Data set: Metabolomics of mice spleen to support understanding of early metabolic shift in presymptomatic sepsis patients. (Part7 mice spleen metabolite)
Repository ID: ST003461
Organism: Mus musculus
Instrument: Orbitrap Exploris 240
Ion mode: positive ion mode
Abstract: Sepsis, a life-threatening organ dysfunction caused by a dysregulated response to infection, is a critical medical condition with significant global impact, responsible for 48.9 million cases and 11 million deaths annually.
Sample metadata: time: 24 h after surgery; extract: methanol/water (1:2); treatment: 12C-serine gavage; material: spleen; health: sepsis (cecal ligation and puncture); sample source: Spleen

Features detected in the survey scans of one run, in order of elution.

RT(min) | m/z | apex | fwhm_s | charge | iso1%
5.60 | 150.058 | 1.4e6 | 3 | - | -
5.60 | 778.449 | 1.1e6 | 3 | - | -
5.60 | 786.229 | 1.0e6 | 3 | - | -
5.60 | 780.042 | 8.5e5 | 3 | 1 | 21
5.60 | 779.842 | 8.5e5 | 4 | - | -
5.60 | 778.249 | 8.0e5 | 4 | - | -
5.60 | 778.650 | 6.7e5 | 3 | - | -
5.60 | 452.740 | 6.6e5 | 2 | 2 | 49
5.60 | 780.244 | 6.5e5 | 4 | - | -
5.60 | 364.209 | 6.1e5 | 3 | - | -
5.60 | 974.801 | 5.8e5 | 3 | - | -
5.60 | 778.049 | 5.7e5 | 3 | 1 | 45
5.60 | 86.206 | 5.7e5 | 3 | - | -
5.60 | 819.245 | 5.4e5 | 3 | - | -
5.60 | 304.150 | 5.3e5 | 3 | - | -
5.60 | 974.552 | 5.3e5 | 3 | - | -
5.60 | 780.444 | 4.8e5 | 3 | - | -
5.60 | 972.560 | 4.6e5 | 3 | 2 | 80
5.60 | 786.831 | 4.6e5 | 4 | - | -
5.60 | 779.642 | 4.5e5 | 3 | 1 | 47
5.60 | 778.851 | 4.5e5 | 3 | - | -
5.60 | 972.811 | 4.2e5 | 3 | - | -
5.60 | 361.208 | 3.6e5 | 3 | - | -
5.60 | 819.045 | 3.4e5 | 3 | - | -
5.60 | 819.646 | 3.3e5 | 3 | - | -
5.60 | 86.228 | 3.3e5 | 3 | - | -
5.60 | 352.708 | 2.8e5 | 3 | - | -
5.61 | 646.540 | 2.0e6 | 3 | - | -
5.61 | 646.373 | 1.5e6 | 3 | 3 | 109
5.61 | 310.174 | 1.3e6 | 3 | - | -
5.61 | 424.230 | 1.3e6 | 3 | 2 | 54
5.61 | 393.733 | 1.2e6 | 3 | - | -
5.61 | 786.430 | 1.0e6 | 3 | - | -
5.61 | 646.875 | 9.6e5 | 3 | - | -
5.61 | 786.630 | 7.6e5 | 3 | - | -
5.61 | 646.206 | 7.1e5 | 4 | 1 | 22
5.61 | 473.308 | 6.2e5 | 3 | - | -
5.61 | 562.315 | 6.1e5 | 2 | 2 | 63
5.61 | 602.387 | 5.8e5 | 3 | - | -
5.61 | 417.246 | 5.5e5 | 3 | - | -
5.61 | 320.195 | 5.0e5 | 4 | - | -
5.61 | 730.636 | 4.7e5 | 3 | - | -
5.61 | 468.257 | 3.4e5 | 3 | - | -
5.61 | 582.267 | 3.0e5 | 3 | - | -
5.61 | 542.330 | 3.0e5 | 3 | - | -
5.62 | 213.160 | 1.7e6 | 3 | 1 | 13
5.62 | 630.010 | 5.4e5 | 3 | 3 | 93
5.62 | 421.764 | 4.0e5 | 3 | - | -
5.62 | 382.163 | 3.8e5 | 3 | - | -
5.62 | 731.036 | 3.5e5 | 3 | - | -
5.63 | 801.251 | 2.5e6 | 3 | - | -
5.63 | 801.051 | 2.3e6 | 4 | 1 | 14
5.63 | 485.359 | 1.9e6 | 3 | 1 | 27
5.63 | 801.452 | 1.9e6 | 4 | - | -
5.63 | 801.652 | 1.4e6 | 3 | - | -
5.63 | 406.201 | 9.8e5 | 3 | - | -
5.63 | 800.851 | 8.8e5 | 4 | 1 | 52
5.63 | 318.166 | 6.5e5 | 3 | - | -
5.63 | 282.143 | 6.1e5 | 3 | - | -
5.63 | 225.121 | 5.4e5 | 3 | - | -
5.63 | 749.183 | 5.1e5 | 3 | 2 | 65
5.63 | 242.150 | 5.0e5 | 3 | - | -
5.63 | 804.055 | 3.7e5 | 3 | - | -
5.63 | 748.933 | 3.4e5 | 3 | 2 | 131
5.64 | 786.048 | 2.3e6 | 3 | - | -
5.64 | 496.256 | 2.2e6 | 3 | 2 | 46
5.64 | 283.129 | 1.8e6 | 3 | - | -
5.64 | 671.135 | 1.5e6 | 3 | 2 | 50
5.64 | 290.171 | 1.2e6 | 3 | - | -
5.64 | 670.884 | 1.1e6 | 3 | 2 | 123
5.64 | 316.212 | 8.0e5 | 3 | - | -
5.64 | 654.874 | 7.7e5 | 3 | - | -
5.64 | 685.391 | 7.6e5 | 3 | 2 | 56
5.64 | 384.686 | 7.6e5 | 3 | 2 | 34
5.64 | 654.707 | 6.7e5 | 3 | 3 | 70
5.64 | 157.133 | 6.4e5 | 3 | - | -
5.64 | 522.292 | 5.1e5 | 3 | 3 | 107
5.64 | 321.099 | 5.0e5 | 3 | - | -
5.64 | 685.140 | 4.8e5 | 3 | 2 | 93
5.64 | 788.450 | 4.4e5 | 3 | - | -
5.64 | 442.199 | 4.3e5 | 3 | - | -
5.64 | 788.650 | 4.1e5 | 4 | - | -
5.64 | 312.153 | 4.1e5 | 3 | - | -
5.64 | 796.229 | 3.9e5 | 3 | - | -
5.64 | 894.177 | 3.8e5 | 3 | 3 | 186
5.64 | 803.855 | 3.5e5 | 3 | - | -
5.64 | 789.844 | 3.2e5 | 3 | - | -
5.64 | 667.711 | 3.1e5 | 3 | 3 | 88
5.64 | 804.256 | 3.0e5 | 3 | - | -
5.64 | 365.568 | 2.8e5 | 3 | - | -
5.65 | 785.246 | 2.4e6 | 3 | 1 | 48
5.65 | 505.230 | 1.9e6 | 3 | - | -
5.65 | 136.076 | 1.8e6 | 3 | - | -
5.65 | 320.182 | 1.5e6 | 3 | - | -
5.65 | 688.895 | 1.4e6 | 3 | 2 | 45
5.65 | 688.644 | 9.5e5 | 3 | 2 | 120
5.65 | 399.266 | 8.2e5 | 3 | - | -
5.65 | 342.164 | 8.0e5 | 3 | - | -
5.65 | 347.177 | 7.7e5 | 3 | 2 | 45
5.65 | 475.288 | 5.4e5 | 3 | - | -
